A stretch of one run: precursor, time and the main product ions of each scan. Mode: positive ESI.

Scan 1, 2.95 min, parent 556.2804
223.0651 : 179 / 281.0522 : 143 / 355.0703 : 225 / 356.0702 : 145 / 357.0685 : 643 / 371.0995 : 365 / 372.1026 : 217 / 373.0996 : 999 / 539.2568 : 894 / 556.2731 : 183

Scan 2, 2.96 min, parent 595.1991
59.0619 : 179 / 279.2254 : 121 / 317.1158 : 258 / 542.4655 : 311 / 559.4708 : 155 / 560.4764 : 745 / 577.4840 : 513 / 578.4692 : 234 / 578.4921 : 391 / 595.1983 : 999

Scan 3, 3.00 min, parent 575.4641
149.0234 : 94 / 205.0895 : 65 / 206.0908 : 41 / 279.1606 : 148 / 280.1620 : 110 / 433.1522 : 65 / 447.3554 : 35 / 539.4499 : 71 / 557.4626 : 351 / 575.4663 : 999

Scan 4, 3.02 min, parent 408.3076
81.0193 : 111 / 149.0238 : 775 / 167.0326 : 219 / 221.1748 : 364 / 250.1805 : 684 / 279.1549 : 105 / 362.2979 : 129 / 391.2832 : 806 / 391.3378 : 87 / 408.3086 : 999

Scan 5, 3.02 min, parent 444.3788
59.0618 : 285 / 310.2118 : 23 / 363.3513 : 48 / 381.3738 : 103 / 391.3483 : 26 / 391.3769 : 15 / 408.3791 : 42 / 409.3634 : 116 / 427.3485 : 61 / 444.3792 : 999

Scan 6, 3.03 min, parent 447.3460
59.0600 : 40 / 89.0611 : 99 / 133.0836 : 105 / 177.1146 : 68 / 221.1523 : 37 / 318.1912 : 84 / 429.3128 : 98 / 429.3517 : 34 / 438.8311 : 533 / 447.3472 : 999

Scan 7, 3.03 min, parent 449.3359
59.0624 : 337 / 367.2746 : 15 / 431.3665 : 83 / 449.3409 : 999

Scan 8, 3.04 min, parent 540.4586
207.1774 : 66 / 251.2042 : 227 / 459.4022 : 98 / 469.4111 : 108 / 480.2449 : 78 / 487.3822 : 84 / 487.4142 : 402 / 505.4280 : 999 / 523.3704 : 81 / 523.4374 : 646

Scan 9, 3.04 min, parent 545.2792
183.0424 : 122 / 229.0026 : 295 / 379.1101 : 104 / 435.1696 : 999 / 545.2800 : 574

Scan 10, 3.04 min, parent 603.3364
59.0631 : 51 / 305.2645 : 35 / 323.2772 : 271 / 435.1603 : 42 / 435.1849 : 54 / 483.1949 : 22 / 543.3768 : 79 / 585.4603 : 104 / 601.5786 : 25 / 603.3368 : 999

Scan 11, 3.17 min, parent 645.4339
301.1406 : 999 / 367.2845 : 141 / 585.3964 : 66 / 645.4294 : 399

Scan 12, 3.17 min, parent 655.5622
59.0615 : 67 / 526.1819 : 37 / 581.2531 : 24 / 582.2444 : 122 / 638.3103 : 462 / 655.5607 : 999

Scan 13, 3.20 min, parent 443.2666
309.2096 : 496 / 323.2260 : 999 / 383.2469 : 292 / 443.2661 : 642

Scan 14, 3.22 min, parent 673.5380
329.2436 : 999 / 367.2832 : 176 / 389.2607 : 64 / 613.5046 : 47 / 673.5342 : 784

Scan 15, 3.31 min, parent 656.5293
89.0596 : 10 / 133.0853 : 19 / 177.1115 : 13 / 313.3090 : 12 / 357.3357 : 10 / 415.2536 : 12 / 583.2801 : 13 / 639.3371 : 193 / 639.5044 : 139 / 656.5327 : 999

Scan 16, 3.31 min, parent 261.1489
71.9538 : 195 / 98.9770 : 999 / 99.9808 : 307 / 140.0060 : 272 / 158.9902 : 145 / 159.0065 : 387 / 159.0313 : 280 / 160.0227 : 97 / 160.0346 : 291 / 187.1054 : 210

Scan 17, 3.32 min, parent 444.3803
59.0620 : 304 / 185.1180 : 25 / 323.2271 : 48 / 324.2294 : 79 / 345.3426 : 22 / 363.3655 : 32 / 381.3755 : 51 / 409.3637 : 61 / 427.3802 : 101 / 444.3794 : 999

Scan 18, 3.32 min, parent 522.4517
132.1341 : 84 / 445.3976 : 55 / 451.3891 : 68 / 469.3988 : 203 / 487.4105 : 193 / 487.4316 : 85 / 505.4242 : 999

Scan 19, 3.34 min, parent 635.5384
59.0625 : 87 / 355.2107 : 53 / 357.2037 : 16 / 547.2527 : 8 / 575.4154 : 9 / 594.4368 : 16 / 617.4988 : 15 / 618.1790 : 18 / 618.4142 : 11 / 635.5365 : 999

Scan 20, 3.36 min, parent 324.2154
70.0726 : 78 / 101.0634 : 140 / 112.0735 : 148 / 149.0226 : 868 / 205.0845 : 999 / 279.0887 : 466 / 279.1600 : 616 / 279.1697 : 810 / 307.2039 : 163 / 307.2594 : 489

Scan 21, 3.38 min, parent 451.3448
59.0631 : 233 / 60.0672 : 78 / 173.0822 : 30 / 350.2400 : 29 / 350.2506 : 84 / 391.2191 : 61 / 416.3680 : 90 / 433.3750 : 72 / 434.3575 : 64 / 451.3470 : 999

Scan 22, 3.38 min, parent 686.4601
149.0219 : 280 / 167.0340 : 63 / 205.0864 : 112 / 261.1523 : 50 / 279.1590 : 309 / 391.2864 : 999 / 686.4556 : 174

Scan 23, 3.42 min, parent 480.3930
88.1134 : 999 / 89.1173 : 376 / 90.0934 : 107 / 167.9934 : 237 / 417.3847 : 115 / 445.3543 : 109 / 445.3780 : 178 / 462.2626 : 232 / 463.3592 : 212 / 463.4059 : 162

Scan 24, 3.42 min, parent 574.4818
149.0220 : 323 / 205.0847 : 300 / 277.2160 : 236 / 279.1602 : 772 / 279.2341 : 201 / 425.3364 : 41 / 521.4399 : 91 / 539.4410 : 167 / 557.4577 : 999

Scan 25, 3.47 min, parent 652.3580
88.1124 : 129 / 261.1141 : 27 / 262.1140 : 25 / 589.5234 : 14 / 592.3609 : 17 / 617.5084 : 11 / 635.3137 : 14 / 635.4026 : 14 / 635.5200 : 30 / 652.3544 : 999

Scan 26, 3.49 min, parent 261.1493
98.9750 : 999 / 99.9806 : 243 / 140.0061 : 219 / 141.0022 : 195 / 158.0129 : 100 / 158.9937 : 233 / 159.0330 : 253 / 159.9996 : 357 / 201.0196 : 90 / 201.0688 : 247

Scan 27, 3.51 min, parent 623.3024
59.0633 : 84 / 184.0691 : 28 / 503.3455 : 39 / 563.1993 : 23 / 563.3477 : 41 / 563.4097 : 41 / 587.5401 : 33 / 588.5022 : 33 / 605.4429 : 36 / 623.3020 : 999

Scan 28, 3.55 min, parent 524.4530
133.0838 : 37 / 184.0718 : 159 / 283.1726 : 51 / 453.4099 : 46 / 471.4164 : 359 / 489.4299 : 389 / 506.3638 : 74 / 506.4292 : 42 / 507.4304 : 520 / 524.4551 : 999

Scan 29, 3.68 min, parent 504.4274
149.0234 : 108 / 187.1496 : 65 / 327.2921 : 92 / 337.2111 : 101 / 391.2920 : 296 / 428.3682 : 794 / 446.3749 : 851 / 469.3561 : 342 / 487.2943 : 72 / 504.4199 : 999

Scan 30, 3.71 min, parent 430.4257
199.1663 : 48 / 359.3691 : 140 / 377.3799 : 331 / 395.3874 : 999 / 413.3575 : 91 / 430.4292 : 98

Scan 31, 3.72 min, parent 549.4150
133.0864 : 61 / 317.1093 : 96 / 406.2447 : 40 / 489.2386 : 39 / 489.2517 : 109 / 489.2763 : 47 / 532.4337 : 42 / 532.4559 : 44 / 540.9019 : 262 / 549.4166 : 999

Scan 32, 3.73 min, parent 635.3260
163.1108 : 30 / 219.1701 : 41 / 271.2062 : 16 / 279.1170 : 27 / 335.1727 : 17 / 361.0998 : 18 / 467.1338 : 82 / 523.1981 : 165 / 579.2648 : 174 / 635.3229 : 999

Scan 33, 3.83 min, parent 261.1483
98.9762 : 999 / 99.9792 : 519 / 140.0030 : 436 / 140.9954 : 111 / 141.0072 : 129 / 142.0440 : 148 / 158.9953 : 298 / 159.0283 : 210 / 160.0038 : 231 / 201.0635 : 467

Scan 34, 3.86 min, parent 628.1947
223.0631 : 245 / 266.9984 : 163 / 281.0508 : 173 / 341.0174 : 156 / 355.0696 : 848 / 371.1014 : 999 / 429.0888 : 140 / 445.1183 : 316 / 593.1587 : 96 / 628.1943 : 788

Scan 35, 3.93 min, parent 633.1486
184.0714 : 119 / 357.0759 : 11 / 358.0702 : 22 / 359.0710 : 14 / 360.0748 : 12 / 375.1006 : 16 / 555.1496 : 13 / 571.1777 : 16 / 616.1747 : 74 / 633.1554 : 999

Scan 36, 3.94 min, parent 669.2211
59.0635 : 117 / 219.1727 : 242 / 279.0916 : 37 / 361.2140 : 25 / 391.3253 : 18 / 596.3923 : 39 / 609.3632 : 26 / 624.9006 : 23 / 633.4794 : 19 / 669.2244 : 999

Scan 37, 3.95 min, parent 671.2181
59.0622 : 124 / 184.0708 : 233 / 219.1723 : 72 / 301.1427 : 128 / 393.2980 : 776 / 611.3729 : 54 / 611.3964 : 137 / 654.2913 : 82 / 669.2568 : 48 / 671.2230 : 999

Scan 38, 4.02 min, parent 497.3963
59.0626 : 170 / 184.0678 : 30 / 185.0781 : 19 / 377.1320 : 85 / 415.2719 : 78 / 437.2911 : 37 / 462.3901 : 79 / 462.4278 : 26 / 480.3963 : 43 / 497.4009 : 999

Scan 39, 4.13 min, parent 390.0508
129.0563 : 173 / 130.0593 : 85 / 242.1805 : 97 / 243.1916 : 80 / 261.1973 : 112 / 311.2922 : 435 / 355.2516 : 80 / 355.3165 : 206 / 372.3120 : 96 / 373.3264 : 999

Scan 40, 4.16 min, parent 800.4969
149.0218 : 227 / 150.0240 : 102 / 167.0339 : 98 / 184.0738 : 101 / 280.1632 : 77 / 391.2877 : 618 / 392.2902 : 999 / 393.2923 : 632 / 409.3098 : 95 / 782.5742 : 219

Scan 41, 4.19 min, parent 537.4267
59.0628 : 197 / 281.0423 : 77 / 433.3112 : 72 / 477.3182 : 63 / 477.3438 : 113 / 477.4214 : 88 / 479.2626 : 84 / 501.4675 : 151 / 502.4560 : 52 / 537.4211 : 999

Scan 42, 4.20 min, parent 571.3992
255.2345 : 35 / 383.3248 : 73 / 413.2588 : 110 / 490.4656 : 64 / 490.4841 : 60 / 511.2515 : 27 / 518.4657 : 89 / 536.4729 : 100 / 554.4938 : 136 / 571.3973 : 999

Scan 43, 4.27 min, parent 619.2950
117.0098 : 14 / 339.2455 : 8 / 361.1645 : 7 / 533.2215 : 17 / 563.2378 : 31 / 589.2845 : 134 / 619.2955 : 999

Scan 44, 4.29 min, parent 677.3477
59.0620 : 64 / 579.5369 : 35 / 616.1764 : 46 / 617.1801 : 611 / 617.4247 : 149 / 677.3499 : 999

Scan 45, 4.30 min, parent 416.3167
107.0478 : 60 / 135.0799 : 537 / 191.1417 : 314 / 193.1219 : 185 / 247.2052 : 163 / 249.1854 : 82 / 287.1660 : 368 / 343.2261 : 606 / 399.3445 : 340 / 416.3138 : 999

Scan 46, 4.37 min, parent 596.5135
133.0844 : 27 / 177.1121 : 26 / 263.2348 : 28 / 327.2011 : 31 / 515.4891 : 70 / 525.4603 : 45 / 543.4767 : 163 / 561.4883 : 349 / 579.4921 : 522 / 596.5108 : 999

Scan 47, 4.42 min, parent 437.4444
88.1119 : 410 / 149.0228 : 113 / 217.0541 : 180 / 261.0423 : 372 / 350.3449 : 112 / 377.1271 : 999 / 392.2857 : 244 / 419.3878 : 255 / 420.3175 : 194 / 437.4415 : 383

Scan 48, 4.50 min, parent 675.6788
184.0724 : 393 / 185.0760 : 125 / 186.0760 : 53 / 303.3063 : 49 / 321.3155 : 100 / 338.3412 : 999 / 675.6762 : 448

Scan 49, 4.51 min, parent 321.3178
69.0742 : 39 / 114.0605 : 20 / 123.1094 : 14 / 149.0266 : 104 / 191.0733 : 26 / 200.9798 : 18 / 260.9627 : 20 / 261.0414 : 31 / 303.2970 : 127 / 321.3157 : 999

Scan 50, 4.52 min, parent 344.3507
98.9837 : 70 / 174.9903 : 77 / 215.0251 : 50 / 233.0420 : 59 / 250.9964 : 57 / 303.1565 : 52 / 327.0049 : 122 / 327.0799 : 651 / 327.2107 : 59 / 344.3507 : 999

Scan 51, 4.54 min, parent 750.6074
413.2663 : 999

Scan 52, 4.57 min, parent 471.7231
59.0654 : 62 / 271.2410 : 200 / 351.2506 : 76 / 413.2675 : 999 / 415.2345 : 290 / 436.4187 : 85 / 454.4035 : 87

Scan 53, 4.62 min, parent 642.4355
119.0842 : 111 / 239.2350 : 113 / 385.2943 : 368 / 487.3445 : 212 / 505.3549 : 531 / 513.1978 : 88 / 569.2614 : 107 / 625.3203 : 999 / 625.4109 : 901 / 642.4385 : 800

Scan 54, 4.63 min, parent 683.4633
510.1900 : 61 / 511.1852 : 109 / 566.2503 : 47 / 567.2543 : 118 / 622.3132 : 185 / 623.3173 : 999 / 683.4624 : 220

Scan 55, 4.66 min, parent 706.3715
86.0721 : 176 / 184.0703 : 44 / 357.0770 : 47 / 371.0990 : 35 / 372.1128 : 36 / 431.0861 : 68 / 621.3143 : 55 / 646.3122 : 101 / 671.1790 : 35 / 706.3766 : 999

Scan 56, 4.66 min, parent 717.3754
97.0764 : 284 / 184.0726 : 556 / 659.2753 : 76 / 717.3807 : 999

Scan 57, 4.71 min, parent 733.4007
111.0896 : 303 / 112.0935 : 96 / 113.0732 : 368 / 184.0719 : 144 / 621.3093 : 176 / 622.3245 : 147 / 715.4817 : 126 / 715.5425 : 158 / 716.5849 : 95 / 733.4024 : 999

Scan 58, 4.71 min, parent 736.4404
115.0833 : 14 / 116.1082 : 24 / 116.1430 : 302 / 184.0703 : 22 / 621.3153 : 35 / 622.3137 : 36 / 623.3113 : 76 / 719.5255 : 25 / 736.4402 : 999

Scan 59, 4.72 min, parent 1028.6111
509.1823 : 45 / 565.2471 : 75 / 621.3099 : 999 / 638.3385 : 353 / 1028.6135 : 121

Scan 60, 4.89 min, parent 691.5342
184.0728 : 150 / 301.1413 : 286 / 413.2657 : 999 / 691.5356 : 699

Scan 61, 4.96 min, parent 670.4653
119.0830 : 39 / 385.2991 : 57 / 505.3563 : 22 / 519.3647 : 55 / 625.4163 : 100 / 653.4315 : 32 / 653.4587 : 129 / 653.4847 : 55 / 653.5132 : 21 / 670.4698 : 999

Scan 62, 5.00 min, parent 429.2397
137.0910 : 40 / 165.0907 : 708 / 205.1224 : 66 / 412.3971 : 30 / 429.2424 : 999

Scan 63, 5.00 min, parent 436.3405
71.0877 : 64 / 149.0222 : 410 / 167.0333 : 78 / 261.0457 : 78 / 275.1621 : 90 / 307.2560 : 79 / 377.1233 : 243 / 391.2838 : 341 / 419.3191 : 502 / 436.3461 : 999

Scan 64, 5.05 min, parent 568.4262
59.0608 : 225 / 88.1082 : 138 / 145.1030 : 471 / 277.2130 : 244 / 401.2885 : 588 / 476.3668 : 160 / 489.4844 : 433 / 515.4572 : 999 / 533.4817 : 339 / 551.4877 : 459

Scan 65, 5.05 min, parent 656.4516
119.0881 : 228 / 266.1733 : 152 / 309.0451 : 327 / 383.2319 : 273 / 383.2568 : 228 / 467.3723 : 452 / 467.4120 : 101 / 597.4229 : 170 / 639.4310 : 999 / 639.4594 : 88

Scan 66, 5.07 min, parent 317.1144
59.0615 : 22 / 83.0845 : 7 / 102.0933 : 22 / 146.0842 : 26 / 172.1031 : 19 / 256.9604 : 148 / 256.9724 : 87 / 258.1330 : 35 / 300.1364 : 13 / 317.1142 : 999

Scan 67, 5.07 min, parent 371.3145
59.0615 : 476 / 59.0682 : 287 / 111.0408 : 357 / 129.0547 : 599 / 147.0679 : 261 / 228.1298 : 93 / 241.1843 : 48 / 259.1840 : 50 / 354.3578 : 695 / 371.3121 : 999

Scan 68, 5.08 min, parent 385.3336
59.0608 : 50 / 236.9865 : 180 / 303.1492 : 159 / 355.7302 : 49 / 355.7475 : 74 / 364.7376 : 162 / 367.3286 : 175 / 368.3526 : 62 / 368.3870 : 225 / 385.3392 : 999

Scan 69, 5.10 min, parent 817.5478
219.1736 : 69 / 576.2756 : 122 / 632.3348 : 190 / 688.3956 : 526 / 697.5274 : 70 / 713.4896 : 71 / 744.4600 : 116 / 759.5762 : 90 / 800.5047 : 44 / 817.5522 : 999

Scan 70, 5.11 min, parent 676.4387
184.0726 : 999 / 185.0757 : 384 / 658.5367 : 94 / 674.3876 : 47

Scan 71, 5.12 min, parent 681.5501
468.4786 : 18 / 474.4686 : 13 / 492.4766 : 13 / 498.4858 : 112 / 509.1898 : 15 / 565.2523 : 12 / 621.3137 : 71 / 622.4781 : 285 / 664.4646 : 13 / 681.5529 : 999

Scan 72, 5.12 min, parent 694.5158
448.7841 : 20 / 474.4656 : 50 / 492.4768 : 58 / 579.5314 : 391 / 664.9840 : 61 / 694.5173 : 999

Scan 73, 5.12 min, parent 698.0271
514.4584 : 729 / 515.4587 : 297 / 638.4512 : 999 / 639.4571 : 506 / 698.0295 : 173

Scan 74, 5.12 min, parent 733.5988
184.0730 : 222 / 675.5449 : 999 / 733.5988 : 210

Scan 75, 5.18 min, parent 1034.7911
413.2668 : 310 / 414.2709 : 301 / 638.4450 : 339 / 643.2934 : 444 / 644.2912 : 491 / 697.5335 : 563 / 698.5512 : 113 / 930.4842 : 130 / 999.7519 : 135 / 1034.7809 : 999

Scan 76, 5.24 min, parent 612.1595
207.0291 : 146 / 223.0651 : 242 / 266.9961 : 76 / 281.0500 : 999 / 297.0805 : 611 / 299.0629 : 114 / 355.0708 : 832 / 373.0750 : 139 / 595.1298 : 403 / 612.1677 : 874

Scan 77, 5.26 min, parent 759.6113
184.0726 : 238 / 701.5593 : 999 / 759.6092 : 230

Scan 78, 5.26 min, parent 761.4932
184.0718 : 181 / 185.0735 : 46 / 219.1726 : 139 / 688.4052 : 70 / 702.5614 : 142 / 703.5657 : 999 / 723.5391 : 70 / 731.5271 : 67 / 744.4623 : 48 / 761.4995 : 162

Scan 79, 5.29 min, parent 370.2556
118.9196 : 33 / 136.9334 : 21 / 162.9462 : 228 / 184.0709 : 20 / 222.0176 : 49 / 262.2534 : 144 / 353.3406 : 24 / 355.2641 : 30 / 361.2514 : 205 / 370.2561 : 999

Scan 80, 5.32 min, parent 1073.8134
540.4778 : 42 / 664.4696 : 143 / 723.5418 : 999 / 724.5452 : 62 / 1073.8187 : 724

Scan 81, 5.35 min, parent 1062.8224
664.4756 : 122 / 699.5442 : 181 / 701.5316 : 135 / 701.5506 : 166 / 701.5718 : 183 / 723.5416 : 759 / 724.5316 : 190 / 724.5643 : 192 / 725.5477 : 177 / 1062.8208 : 999

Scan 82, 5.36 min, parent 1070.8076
582.2441 : 19 / 720.5436 : 35 / 721.0361 : 19 / 723.5389 : 59 / 724.5442 : 33 / 740.5441 : 17 / 882.5997 : 23 / 1009.4805 : 17 / 1052.7493 : 25 / 1070.8085 : 999

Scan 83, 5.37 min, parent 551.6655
59.0626 : 137 / 239.1470 : 10 / 301.1486 : 13 / 498.4576 : 10 / 519.4240 : 12 / 533.4931 : 22 / 533.5289 : 14 / 551.6655 : 999

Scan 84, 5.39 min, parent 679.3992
59.0622 : 259 / 184.0728 : 999 / 185.0755 : 299 / 186.0769 : 124 / 621.3463 : 171

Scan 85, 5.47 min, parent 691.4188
184.0733 : 999 / 185.0761 : 334 / 186.0774 : 151 / 301.1415 : 60 / 413.2662 : 196 / 673.5538 : 50 / 691.4172 : 77

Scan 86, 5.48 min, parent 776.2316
281.0516 : 147 / 297.0829 : 53 / 341.0168 : 137 / 355.0705 : 339 / 371.1023 : 391 / 429.0894 : 194 / 445.1196 : 228 / 503.1054 : 156 / 741.1949 : 172 / 776.2339 : 999

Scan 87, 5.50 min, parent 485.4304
59.0634 : 195 / 271.2853 : 95 / 467.4585 : 33 / 485.4313 : 999

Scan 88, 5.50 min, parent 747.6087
184.0733 : 248 / 689.5609 : 999 / 747.6044 : 435

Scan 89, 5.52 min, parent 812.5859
184.0725 : 116 / 754.5402 : 999 / 812.5927 : 296

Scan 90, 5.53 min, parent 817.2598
59.0636 : 54 / 179.1024 : 61 / 184.0717 : 53 / 219.1737 : 117 / 730.5369 : 202 / 754.5508 : 50 / 759.5723 : 73 / 800.5042 : 63 / 800.5420 : 63 / 817.2614 : 999

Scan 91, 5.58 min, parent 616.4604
557.1555 : 144 / 557.1761 : 87 / 557.3994 : 999 / 581.4705 : 55

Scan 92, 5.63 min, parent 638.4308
88.1127 : 72 / 453.1227 : 43 / 509.1870 : 166 / 565.2537 : 154 / 621.3107 : 999 / 638.4319 : 402

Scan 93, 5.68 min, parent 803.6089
184.0729 : 48 / 219.1741 : 999 / 220.1773 : 778 / 221.1804 : 197 / 413.2664 : 69 / 619.4694 : 64 / 620.4745 : 370 / 730.4692 : 50 / 744.4667 : 411 / 786.5331 : 361

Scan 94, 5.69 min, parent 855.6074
184.0725 : 713 / 185.0753 : 93 / 577.5206 : 188 / 578.5208 : 999 / 838.5487 : 175

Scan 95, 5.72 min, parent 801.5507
184.0722 : 33 / 219.1740 : 566 / 784.5253 : 116 / 801.5585 : 999

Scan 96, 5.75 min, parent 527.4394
59.0632 : 320 / 230.1751 : 102 / 471.3022 : 84 / 492.3967 : 43 / 527.4465 : 999

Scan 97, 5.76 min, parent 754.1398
184.0723 : 999 / 185.0776 : 91 / 703.5737 : 195 / 704.5706 : 242 / 704.6248 : 53 / 705.5811 : 106 / 725.5585 : 262 / 726.5528 : 245 / 726.5786 : 182 / 727.5737 : 312

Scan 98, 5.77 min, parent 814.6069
184.0729 : 102 / 756.5555 : 999 / 814.6094 : 276

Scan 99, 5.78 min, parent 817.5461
179.1077 : 41 / 184.0719 : 112 / 219.1747 : 201 / 688.3997 : 40 / 744.4624 : 62 / 757.4890 : 38 / 758.5640 : 156 / 759.5672 : 810 / 817.5452 : 999

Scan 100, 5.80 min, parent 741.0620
184.0716 : 342 / 542.4918 : 127 / 573.4781 : 41 / 595.4656 : 75 / 666.4612 : 43 / 666.4908 : 150 / 682.4498 : 288 / 703.5717 : 580 / 719.4703 : 119 / 725.5574 : 999

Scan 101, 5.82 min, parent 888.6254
184.0730 : 90 / 627.5381 : 61 / 628.5384 : 317 / 830.5679 : 999 / 888.6213 : 442

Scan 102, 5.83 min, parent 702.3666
184.0735 : 999 / 185.0730 : 187 / 281.0537 : 54 / 308.2909 : 50 / 371.0927 : 62 / 684.5889 : 169

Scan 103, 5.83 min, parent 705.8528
124.9993 : 50 / 184.0728 : 999 / 185.0757 : 531 / 186.0778 : 269 / 687.5713 : 98 / 703.3320 : 48

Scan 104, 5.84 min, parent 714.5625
184.0735 : 325 / 542.4884 : 108 / 573.4857 : 556 / 666.4835 : 295 / 666.5198 : 40 / 703.5754 : 999

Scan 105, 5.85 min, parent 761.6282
184.0733 : 232 / 703.5755 : 999 / 761.6238 : 191

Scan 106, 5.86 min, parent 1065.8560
184.0709 : 101 / 666.4794 : 79 / 703.5713 : 999 / 725.5557 : 593 / 1065.8442 : 471

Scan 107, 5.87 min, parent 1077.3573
542.4836 : 57 / 666.4801 : 167 / 667.4814 : 47 / 725.5566 : 912 / 726.5607 : 448 / 727.5663 : 41 / 1077.3413 : 999

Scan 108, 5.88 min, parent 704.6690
124.9999 : 78 / 184.0726 : 999 / 185.0753 : 469 / 686.5686 : 165 / 702.3335 : 74

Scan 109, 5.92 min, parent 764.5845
184.0736 : 160 / 623.5073 : 98 / 706.5406 : 999

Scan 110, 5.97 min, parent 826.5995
184.0728 : 110 / 643.5091 : 22 / 768.5524 : 472 / 826.5926 : 999

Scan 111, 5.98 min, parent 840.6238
184.0732 : 104 / 782.5695 : 999 / 840.6203 : 234

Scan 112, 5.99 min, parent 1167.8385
692.4925 : 66 / 725.5704 : 38 / 751.5729 : 464 / 752.5785 : 95 / 778.5333 : 74 / 802.5381 : 67 / 804.5476 : 77 / 828.5555 : 84 / 1137.8282 : 24 / 1167.8342 : 999

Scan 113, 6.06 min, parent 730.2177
184.0728 : 999 / 185.0754 : 140

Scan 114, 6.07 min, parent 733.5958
124.9996 : 63 / 184.0726 : 999 / 185.0754 : 417 / 731.2166 : 104

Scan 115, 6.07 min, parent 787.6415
184.0726 : 492 / 185.0751 : 61 / 727.5853 : 127 / 729.5911 : 999

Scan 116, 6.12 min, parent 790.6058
184.0727 : 226 / 732.5551 : 999

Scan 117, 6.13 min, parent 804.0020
184.0741 : 999 / 185.0776 : 146 / 621.4775 : 220 / 718.6001 : 49 / 745.4575 : 73 / 745.4816 : 242 / 782.5451 : 121 / 782.5775 : 643 / 783.5752 : 922 / 784.5750 : 465

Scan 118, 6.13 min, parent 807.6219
124.9995 : 91 / 184.0723 : 999 / 185.0749 : 395 / 804.9966 : 209

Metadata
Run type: pooled QC
Method: reversed-phase LC-MS positive mode QTOF
Data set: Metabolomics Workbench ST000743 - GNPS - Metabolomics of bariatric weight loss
